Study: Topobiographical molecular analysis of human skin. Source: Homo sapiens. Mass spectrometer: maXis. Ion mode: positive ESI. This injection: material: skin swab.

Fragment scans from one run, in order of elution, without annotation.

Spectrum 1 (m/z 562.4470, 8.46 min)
115.110:0.050
173.151:0.081
174.155:0.026
231.194:0.022
233.179:0.027
249.160:0.022
289.234:0.021
347.274:0.023
400.804:0.024
405.321:0.021
446.266:0.023
521.411:0.022
539.913:0.047
542.390:0.036
550.377:0.042
550.881:0.077
551.377:0.049
551.884:0.026
553.928:0.108
554.428:0.109
554.933:0.070
555.436:0.023
558.890:0.085
559.393:0.164
559.886:0.084
560.363:0.047
560.856:0.058
560.907:0.022
562.442:1.000

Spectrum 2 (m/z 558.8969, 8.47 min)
117.093:0.052
173.152:0.173
175.132:0.045
222.138:0.047
231.192:0.050
232.130:0.044
280.181:0.074
298.741:0.047
312.753:0.047
338.220:0.064
347.281:0.050
367.242:0.047
371.784:0.044
539.916:0.059
547.424:0.045
550.374:0.321
550.878:0.346
551.377:0.094
551.878:0.049
553.932:0.166
554.424:0.116
555.394:0.086
555.889:0.067
558.890:1.000

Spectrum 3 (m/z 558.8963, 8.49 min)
115.112:0.075
173.153:0.114
174.074:0.037
174.155:0.057
190.998:0.037
231.194:0.051
251.161:0.057
280.188:0.044
290.239:0.038
307.095:0.041
338.216:0.052
365.140:0.047
539.910:0.056
550.378:0.363
550.876:0.256
551.374:0.068
551.888:0.076
553.926:0.270
554.430:0.089
555.385:0.175
555.885:0.042
556.427:0.065
556.928:0.043
558.890:1.000

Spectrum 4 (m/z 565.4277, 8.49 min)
173.153:0.123
231.197:0.115
289.233:0.045
347.279:0.041
348.278:0.046
405.324:0.081
539.917:0.108
540.415:0.110
540.916:0.059
553.925:0.198
554.429:0.213
554.930:0.118
561.870:0.153
562.373:0.188
562.442:0.761
562.944:1.000
563.448:0.432

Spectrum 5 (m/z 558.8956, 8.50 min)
115.111:0.094
173.152:0.130
174.155:0.071
175.132:0.034
231.194:0.121
233.171:0.029
247.046:0.043
251.161:0.089
280.182:0.058
289.239:0.045
309.206:0.042
309.713:0.044
338.223:0.074
347.273:0.043
349.258:0.035
405.326:0.042
539.915:0.039
540.413:0.055
550.376:0.381
550.879:0.288
551.385:0.083
551.888:0.062
553.926:0.109
554.429:0.075
555.389:0.053
555.893:0.039
558.890:1.000

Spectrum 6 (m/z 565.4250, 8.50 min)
115.112:0.044
117.090:0.067
173.155:0.083
231.195:0.049
233.172:0.081
243.173:0.041
261.718:0.044
289.238:0.067
319.746:0.041
347.277:0.061
423.328:0.050
463.363:0.047
539.914:0.073
540.412:0.081
542.388:0.081
542.876:0.057
553.921:0.153
554.431:0.330
554.933:0.128
555.428:0.049
561.868:0.108
562.369:0.084
562.440:0.970
562.680:0.047
562.871:0.076
562.942:0.635
563.028:0.041
563.379:0.071
563.447:0.444
565.421:1.000

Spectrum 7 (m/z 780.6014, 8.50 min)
93.041:0.024
115.111:0.071
117.090:0.092
133.091:0.023
173.152:0.120
175.134:0.049
176.143:0.023
226.953:0.024
231.196:0.055
232.194:0.024
233.173:0.034
269.263:0.022
300.041:0.021
330.924:0.023
368.269:0.021
425.382:0.023
503.369:0.023
523.465:0.021
553.395:0.032
561.354:0.023
601.409:0.030
677.471:0.023
693.975:0.022
773.091:0.028
776.978:0.023
777.557:0.080
778.571:0.053
780.592:1.000

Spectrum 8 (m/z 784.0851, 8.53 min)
115.110:0.096
173.153:0.194
231.193:0.103
233.173:0.058
553.380:0.058
772.070:0.048
780.593:0.479
781.096:1.000
781.595:0.647
782.096:0.410
782.545:0.052
784.076:0.396

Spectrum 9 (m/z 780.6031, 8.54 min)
101.096:0.028
115.111:0.110
116.117:0.017
117.089:0.038
159.133:0.019
173.152:0.137
174.158:0.031
175.131:0.042
176.133:0.022
231.194:0.041
232.195:0.019
233.172:0.043
311.213:0.025
347.280:0.016
371.236:0.025
543.394:0.019
772.079:0.026
772.583:0.038
773.088:0.034
773.585:0.022
774.598:0.020
780.594:1.000

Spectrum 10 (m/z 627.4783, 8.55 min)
157.121:0.173
159.142:0.073
173.152:0.168
175.125:0.106
204.162:0.081
233.175:0.095
243.175:0.079
262.194:0.076
282.123:0.070
377.776:0.073
499.260:0.073
548.418:0.092
559.866:0.073
618.956:0.241
619.462:0.209
619.594:0.106
619.961:0.184
621.445:0.106
621.931:0.098
622.249:0.081
624.535:0.152
624.794:0.228
624.937:0.100
625.125:0.079
625.456:0.236
625.511:0.095
627.469:1.000

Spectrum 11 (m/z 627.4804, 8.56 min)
99.080:0.096
115.073:0.113
117.090:0.073
157.122:0.073
177.115:0.085
233.173:0.073
255.158:0.060
291.213:0.068
342.250:0.058
361.963:0.058
371.218:0.068
386.794:0.060
395.804:0.053
487.319:0.060
499.266:0.058
553.875:0.053
603.404:0.066
618.807:0.053
618.957:0.181
619.118:0.083
619.459:0.192
619.785:0.068
619.963:0.115
621.118:0.053
621.429:0.070
624.533:0.252
624.795:0.156
624.944:0.113
625.029:0.051
625.123:0.100
625.458:0.175
625.535:0.149
627.473:1.000

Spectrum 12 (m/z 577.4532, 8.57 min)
115.111:0.142
117.089:0.118
133.084:0.047
173.152:0.239
175.132:0.066
212.179:0.039
214.154:0.060
231.192:0.079
233.175:0.137
241.195:0.052
243.177:0.055
269.717:0.066
272.192:0.063
279.230:0.040
289.236:0.040
291.215:0.039
308.237:0.059
328.751:0.059
330.238:0.075
337.094:0.050
340.929:0.042
371.232:0.052
405.320:0.055
414.815:0.042
429.271:0.043
562.102:0.042
568.933:0.575
569.435:0.279
569.929:0.114
571.415:0.186
571.915:0.090
575.428:0.039
577.446:1.000

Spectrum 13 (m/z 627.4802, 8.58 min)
115.074:0.076
117.092:0.062
145.117:0.062
157.122:0.060
181.145:0.058
233.172:0.066
241.193:0.082
243.176:0.054
267.211:0.050
291.218:0.068
298.754:0.054
319.737:0.052
342.267:0.056
359.261:0.056
429.285:0.060
618.959:0.155
619.123:0.052
619.455:0.195
620.123:0.092
621.440:0.070
623.817:0.094
624.136:0.102
624.467:0.070
624.544:0.305
624.793:0.088
624.940:0.088
625.135:0.203
625.465:0.279
625.540:0.197
627.472:1.000

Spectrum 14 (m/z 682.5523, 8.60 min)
106.073:0.065
115.109:0.056
117.089:0.062
127.113:0.065
157.157:0.056
174.082:0.073
201.181:0.079
212.178:0.059
227.201:0.721
228.203:0.115
229.148:0.062
229.204:0.062
231.194:0.101
232.187:0.062
243.174:0.062
247.166:0.056
251.183:0.073
272.699:0.062
291.215:0.062
301.712:0.056
321.922:0.073
337.100:0.073
337.129:0.059
338.107:0.076
349.194:0.073
349.259:0.065
365.136:0.132
366.139:0.099
380.940:0.073
397.309:0.079
409.218:0.090
415.034:0.056
425.821:0.076
488.322:0.065
679.004:0.059
682.543:1.000

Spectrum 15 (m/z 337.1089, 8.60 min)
304.309:0.050
319.286:0.045
335.172:0.042
335.221:0.042
337.105:1.000

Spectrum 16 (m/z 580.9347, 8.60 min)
115.111:0.093
117.091:0.136
173.153:0.406
175.134:0.128
185.133:0.104
231.194:0.245
232.196:0.093
233.174:0.212
243.175:0.153
269.718:0.120
270.224:0.109
272.195:0.136
289.234:0.095
298.741:0.096
327.763:0.102
357.276:0.079
568.934:0.343
569.436:0.352
569.937:0.401
570.437:0.102
570.939:0.093
571.410:0.403
571.918:0.228
572.415:0.152
577.446:0.588
577.949:1.000
578.450:0.722
578.952:0.416
580.928:0.746

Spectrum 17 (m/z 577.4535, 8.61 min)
115.111:0.056
117.090:0.053
173.153:0.156
175.132:0.028
231.194:0.058
233.175:0.052
241.198:0.022
243.174:0.028
269.719:0.077
272.196:0.020
272.700:0.022
289.234:0.024
298.740:0.070
299.239:0.025
301.216:0.030
327.760:0.029
347.277:0.028
356.780:0.020
385.804:0.019
463.356:0.016
568.933:0.404
569.434:0.248
569.937:0.111
570.440:0.018
571.411:0.069
571.914:0.043
572.413:0.022
577.447:1.000

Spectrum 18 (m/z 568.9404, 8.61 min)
101.096:0.079
115.111:0.190
117.090:0.289
173.153:0.620
174.158:0.091
175.130:0.198
185.131:0.076
214.152:0.074
231.194:0.238
232.193:0.068
233.173:0.247
241.202:0.085
243.173:0.094
251.184:0.110
269.716:0.275
270.220:0.087
272.195:0.193
289.234:0.179
291.216:0.142
298.741:0.289
299.243:0.057
299.743:0.091
301.216:0.082
307.243:0.065
327.756:0.071
328.260:0.082
330.237:0.059
347.278:0.088
356.780:0.145
365.289:0.066
386.301:0.125
405.323:0.125
425.318:0.066
429.281:0.070
540.415:0.071
568.934:1.000

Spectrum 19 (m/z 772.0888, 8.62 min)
115.079:0.046
115.111:0.196
117.091:0.064
173.153:0.454
175.131:0.132
231.195:0.254
233.174:0.167
269.719:0.129
270.216:0.061
272.193:0.088
289.235:0.108
298.735:0.084
299.242:0.131
308.246:0.056
327.762:0.072
328.264:0.055
347.276:0.114
349.253:0.055
357.284:0.091
405.319:0.110
414.822:0.059
415.326:0.044
425.307:0.058
443.844:0.052
444.346:0.043
452.835:0.049
475.346:0.050
531.404:0.072
659.475:0.053
755.578:0.053
769.571:0.044
772.079:1.000

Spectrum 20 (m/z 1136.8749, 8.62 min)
107.965:0.015
115.071:0.015
115.111:0.021
117.090:0.043
173.153:0.057
174.155:0.030
175.135:0.032
200.856:0.015
231.191:0.027
233.171:0.015
235.188:0.015
289.237:0.016
347.278:0.016
429.303:0.016
463.358:0.015
481.370:0.011
521.389:0.023
523.387:0.014
563.329:0.015
785.555:0.017
838.117:0.014
882.969:0.016
1025.681:0.013
1119.844:0.032
1120.859:0.015
1132.770:0.010
1133.681:0.010
1134.755:0.014
1136.859:1.000

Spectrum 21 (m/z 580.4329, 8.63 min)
115.111:0.094
117.091:0.075
173.153:0.194
175.131:0.057
231.194:0.159
233.174:0.054
243.176:0.056
269.718:0.084
272.195:0.056
298.738:0.076
568.933:0.371
569.435:0.378
569.938:0.168
570.439:0.052
571.411:0.208
571.912:0.140
572.413:0.052
577.446:0.800
577.948:1.000
578.448:0.400
580.426:0.875

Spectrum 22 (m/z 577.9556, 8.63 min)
115.110:0.131
117.090:0.098
173.152:0.227
174.156:0.049
214.155:0.027
231.194:0.116
233.174:0.058
269.718:0.107
272.195:0.037
298.739:0.098
327.759:0.066
356.781:0.042
568.934:0.652
569.435:0.420
569.936:0.254
570.438:0.049
571.410:0.147
571.911:0.092
572.413:0.039
577.948:1.000

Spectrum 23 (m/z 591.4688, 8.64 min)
115.110:0.037
117.090:0.043
158.962:0.024
173.152:0.080
231.195:0.036
232.196:0.040
244.178:0.027
247.160:0.026
251.164:0.028
261.710:0.023
269.253:0.028
272.194:0.024
285.217:0.023
333.164:0.027
423.154:0.028
457.852:0.023
484.148:0.024
568.935:0.030
569.431:0.052
582.102:0.024
582.410:0.024
582.947:0.088
583.448:0.147
583.958:0.033
584.447:0.027
587.906:0.051
588.086:0.025
588.410:0.113
588.909:0.083
589.401:0.094
591.461:1.000

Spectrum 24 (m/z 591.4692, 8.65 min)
115.113:0.060
117.090:0.018
173.153:0.088
231.195:0.028
233.179:0.027
246.198:0.016
251.160:0.015
251.189:0.021
272.181:0.016
280.186:0.023
309.704:0.015
312.753:0.022
347.276:0.015
416.121:0.016
425.181:0.017
568.932:0.035
569.430:0.029
571.405:0.020
579.395:0.038
579.896:0.036
580.404:0.026
580.906:0.022
582.428:0.016
582.946:0.088
583.454:0.102
583.952:0.017
584.448:0.020
587.905:0.066
588.412:0.137
588.910:0.089
589.407:0.061
589.876:0.034
589.915:0.020
591.463:1.000

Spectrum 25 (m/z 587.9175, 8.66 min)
115.110:0.091
117.089:0.076
173.153:0.297
231.192:0.120
232.180:0.080
233.175:0.104
272.195:0.075
309.205:0.062
310.202:0.075
338.225:0.076
463.367:0.067
579.395:0.333
579.900:0.118
580.412:0.135
580.753:0.073
581.096:0.133
582.950:0.259
583.448:0.213
584.419:0.100
584.910:0.069
586.100:0.120
587.911:1.000

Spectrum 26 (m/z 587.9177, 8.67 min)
115.111:0.106
117.093:0.037
173.152:0.164
214.157:0.040
231.195:0.104
233.173:0.042
269.720:0.057
280.182:0.037
347.276:0.040
445.255:0.039
568.934:0.087
579.396:0.250
579.773:0.037
579.904:0.116
580.409:0.074
580.759:0.038
582.948:0.210
583.447:0.096
583.951:0.081
584.410:0.065
586.100:0.138
587.912:1.000

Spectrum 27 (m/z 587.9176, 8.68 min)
115.111:0.110
117.089:0.036
173.152:0.108
175.127:0.039
231.194:0.087
233.172:0.075
251.162:0.030
280.181:0.062
285.865:0.028
295.229:0.028
309.713:0.031
338.226:0.030
568.929:0.029
569.434:0.030
579.399:0.224
579.902:0.148
580.407:0.071
580.904:0.041
581.089:0.038
582.950:0.180
583.447:0.072
584.406:0.090
584.448:0.046
584.796:0.037
584.911:0.049
585.462:0.035
586.097:0.102
587.911:1.000

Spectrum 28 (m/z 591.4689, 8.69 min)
115.111:0.048
117.091:0.015
173.151:0.043
174.157:0.016
191.019:0.015
231.192:0.019
233.169:0.015
247.046:0.012
289.238:0.026
307.098:0.011
309.206:0.011
347.280:0.011
425.183:0.013
568.932:0.029
569.436:0.012
571.901:0.012
579.403:0.026
579.895:0.022
580.403:0.028
580.902:0.023
582.950:0.117
583.448:0.054
583.951:0.031
587.912:0.063
588.412:0.098
588.914:0.060
589.408:0.063
589.891:0.045
591.462:1.000

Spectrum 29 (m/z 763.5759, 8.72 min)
108.087:0.083
115.111:0.370
117.092:0.330
173.152:1.000
174.155:0.241
175.131:0.277
194.139:0.096
231.193:0.749
232.199:0.162
233.173:0.224
261.146:0.079
261.206:0.122
262.197:0.162
289.234:0.370
290.236:0.083
291.214:0.099
292.212:0.125
329.240:0.083
347.278:0.109
349.257:0.238
405.318:0.135
407.298:0.112
447.318:0.152
465.347:0.092
477.361:0.083
523.378:0.102
543.287:0.083
574.668:0.083
582.397:0.287
582.900:0.099
590.428:0.079
639.462:0.106
715.529:0.083
755.569:0.096
760.301:0.083
761.571:0.175

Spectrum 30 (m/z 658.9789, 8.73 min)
115.074:0.089
157.122:0.241
193.166:0.093
215.161:0.089
233.176:0.130
243.166:0.100
261.117:0.085
273.205:0.081
316.257:0.085
328.746:0.104
337.279:0.119
338.280:0.130
339.279:0.089
394.718:0.089
502.887:0.089
551.340:0.104
582.405:0.207
582.905:0.252
583.917:0.100
590.879:0.081
602.545:0.100
621.952:0.081
629.087:0.089
637.458:0.100
647.982:0.081
648.492:0.230
648.971:0.144
649.492:0.156
651.458:0.093
656.298:0.085
656.490:1.000
656.995:0.808
658.971:0.622

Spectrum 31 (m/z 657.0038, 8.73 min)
103.102:0.068
117.087:0.108
127.145:0.063
138.103:0.088
157.120:0.111
163.109:0.066
186.124:0.068
215.162:0.063
233.172:0.066
262.201:0.066
284.274:0.071
321.230:0.066
337.275:0.085
339.280:0.100
341.295:0.066
371.235:0.097
409.281:0.071
485.334:0.066
575.664:0.066
582.401:0.328
582.909:0.094
583.890:0.066
602.536:0.085
617.382:0.066
619.520:0.080
626.960:0.074
647.977:0.074
648.477:0.077
648.974:0.162
652.032:0.077
653.966:0.080
654.556:0.080
654.880:0.068
655.446:0.066
655.488:0.091
656.995:1.000

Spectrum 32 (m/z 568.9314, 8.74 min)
115.111:0.383
117.090:0.154
173.153:1.000
174.156:0.077
175.132:0.141
214.154:0.164
231.194:0.364
232.196:0.061
233.174:0.273
234.176:0.043
241.201:0.081
243.175:0.117
269.719:0.366
270.221:0.132
272.196:0.115
272.698:0.040
289.237:0.107
291.216:0.074
298.739:0.258
299.241:0.102
301.217:0.112
327.759:0.131
328.260:0.063
330.236:0.052
347.275:0.124
348.281:0.049
356.781:0.096
405.319:0.070
568.935:0.944

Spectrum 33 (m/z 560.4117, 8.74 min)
101.095:0.070
115.075:0.100
115.111:0.528
117.090:0.513
159.135:0.134
166.127:0.091
173.120:0.121
173.153:1.000
174.151:0.077
175.131:0.577
176.135:0.068
203.160:0.217
204.154:0.115
231.162:0.062
231.194:0.374
232.190:0.098
233.174:0.636
234.178:0.121
249.159:0.074
261.201:0.076
262.195:0.096
289.201:0.070
289.238:0.140
291.216:0.441
292.220:0.158
349.257:0.330
350.253:0.062
407.301:0.324
416.336:0.062
425.303:0.136
426.313:0.068
465.341:0.198
480.425:0.062
503.363:0.076
541.419:0.100
560.416:0.121

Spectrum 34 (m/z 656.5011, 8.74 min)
157.123:0.689
175.132:0.368
231.198:0.276
235.160:0.310
251.177:0.345
290.723:0.425
318.915:0.264
319.746:0.322
320.760:0.276
331.723:0.253
339.122:0.299
348.768:0.264
353.230:0.264
356.781:0.253
371.236:0.575
378.283:0.310
386.787:0.276
540.407:0.253
544.371:0.253
582.407:0.689
582.911:0.414
604.915:0.276
647.981:1.000
648.484:0.402
648.986:0.345
650.960:0.437
651.479:0.276
653.962:0.310
654.410:0.379
654.461:0.391
654.545:0.414
654.863:0.287
654.962:0.517

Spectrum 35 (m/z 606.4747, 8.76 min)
101.096:0.039
115.073:0.036
115.109:0.057
117.090:0.039
127.143:0.038
173.151:0.106
174.158:0.041
175.133:0.146
231.192:0.053
232.206:0.050
243.181:0.046
269.247:0.038
270.221:0.043
301.216:0.067
326.127:0.038
327.209:0.039
327.764:0.046
365.140:0.038
415.339:0.039
427.303:0.053
443.834:0.038
454.799:0.038
551.459:0.041
571.979:0.045
597.954:0.209
598.459:0.266
598.956:0.105
600.430:0.065
600.925:0.081
603.798:0.039
606.466:1.000

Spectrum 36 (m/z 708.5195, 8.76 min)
117.089:0.137
141.112:0.078
145.127:0.081
164.081:0.073
210.072:0.073
213.146:0.075
233.168:0.120
285.846:0.081
327.078:0.469
328.086:0.140
349.258:0.095
365.134:0.232
366.134:0.081
367.244:0.064
383.141:0.662
384.137:0.288
385.148:0.131
386.306:0.067
399.087:0.081
439.199:0.830
440.214:0.402
495.266:0.243
496.267:0.341
526.284:0.064
551.318:0.070
582.412:0.070
582.900:0.089
607.393:0.106
608.389:0.075
627.513:0.081
663.453:1.000
664.457:0.508
665.465:0.170
705.502:0.078
706.477:0.101
708.515:0.612

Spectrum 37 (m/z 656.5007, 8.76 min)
115.073:0.078
125.100:0.052
147.114:0.052
157.121:0.161
158.128:0.052
175.133:0.074
184.887:0.054
217.168:0.052
224.161:0.059
226.145:0.052
233.172:0.106
264.177:0.050
269.720:0.050
282.233:0.050
283.261:0.074
290.720:0.052
301.189:0.050
359.015:0.054
425.321:0.069
533.731:0.048
582.401:0.074
612.425:0.054
625.403:0.056
647.979:0.163
648.485:0.126
648.986:0.085
650.452:0.050
653.958:0.143
654.467:0.052
654.549:0.078
654.970:0.050
656.492:1.000

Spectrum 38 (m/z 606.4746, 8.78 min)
115.111:0.065
117.089:0.050
159.135:0.025
173.152:0.103
174.154:0.024
231.196:0.038
233.174:0.063
267.153:0.019
269.717:0.023
289.240:0.029
291.210:0.033
299.240:0.028
309.227:0.019
311.217:0.019
328.258:0.022
356.773:0.019
405.326:0.018
407.294:0.019
485.389:0.017
568.934:0.018
597.956:0.261
598.454:0.181
598.956:0.075
599.456:0.027
599.959:0.019
600.433:0.069
600.938:0.031
601.425:0.022
606.468:1.000

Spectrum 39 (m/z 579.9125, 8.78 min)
115.111:0.195
117.090:0.149
157.122:0.042
173.152:0.302
174.155:0.047
175.134:0.074
214.152:0.055
231.194:0.138
233.173:0.115
243.174:0.077
269.716:0.089
272.198:0.059
272.697:0.051
289.237:0.055
298.738:0.102
327.760:0.099
330.241:0.060
356.780:0.061
429.280:0.041
568.933:0.669
569.434:0.450
569.938:0.177
570.437:0.078
571.409:0.387
571.912:0.171
572.416:0.049
577.447:1.000
577.949:0.912

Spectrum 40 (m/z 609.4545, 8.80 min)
115.111:0.093
117.089:0.083
173.152:0.289
174.156:0.063
175.133:0.049
231.196:0.109
233.176:0.073
269.717:0.063
298.740:0.132
327.759:0.041
347.283:0.076
597.954:0.323
598.456:0.315
598.958:0.127
599.459:0.093
600.429:0.150
600.934:0.094
601.437:0.044
606.468:1.000
606.969:0.915
607.472:0.569
609.448:0.950
